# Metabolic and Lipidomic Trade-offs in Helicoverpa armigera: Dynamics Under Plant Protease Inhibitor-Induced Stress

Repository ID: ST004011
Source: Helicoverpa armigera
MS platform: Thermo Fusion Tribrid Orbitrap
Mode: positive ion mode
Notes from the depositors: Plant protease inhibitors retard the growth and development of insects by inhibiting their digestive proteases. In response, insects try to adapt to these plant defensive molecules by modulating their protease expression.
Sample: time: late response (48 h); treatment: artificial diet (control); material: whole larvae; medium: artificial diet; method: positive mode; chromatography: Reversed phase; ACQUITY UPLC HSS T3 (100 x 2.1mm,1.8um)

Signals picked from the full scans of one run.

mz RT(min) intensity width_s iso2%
641.627 11.50 4.6e5 7 -
832.582 11.50 3.4e5 12 -
544.508 11.50 3.1e5 14 -
781.584 11.50 2.5e5 17 -
532.509 11.53 6.0e5 14 -
602.512 11.53 5.5e5 7 -
711.540 11.53 5.4e5 15 -
739.573 11.53 4.7e5 15 -
561.488 11.53 4.6e5 26 -
497.456 11.53 4.6e5 21 -
550.519 11.53 4.3e5 10 -
613.480 11.53 3.9e5 19 -
533.512 11.53 3.4e5 10 -
626.535 11.53 3.1e5 10 -
572.488 11.53 2.8e5 14 -
774.539 11.53 2.5e5 12 -
410.435 11.55 3.2e5 12 -
514.483 11.55 2.6e5 21 -
447.117 11.55 1.4e5 19 -
550.629 11.55 1.4e5 10 -
569.534 11.58 1.8e5 14 -
277.216 11.58 1.4e5 12 -
603.534 11.61 8.5e5 19 -
754.569 11.61 5.7e5 17 -
337.273 11.61 4.9e5 12 -
599.503 11.61 4.3e5 10 -
710.592 11.61 2.0e5 9 -
752.603 11.64 8.8e5 12 -
578.513 11.64 5.7e5 17 -
634.510 11.64 2.8e5 9 -
711.579 11.64 2.2e5 10 -
261.221 11.64 1.6e5 12 -
552.498 11.64 1.2e5 9 -
714.543 11.67 1.0e6 12 -
788.516 11.67 7.4e5 19 -
515.413 11.67 6.8e5 9 -
583.469 11.67 4.2e5 10 -
792.549 11.67 3.3e5 10 -
511.472 11.70 7.0e5 17 -
597.528 11.70 4.4e5 24 -
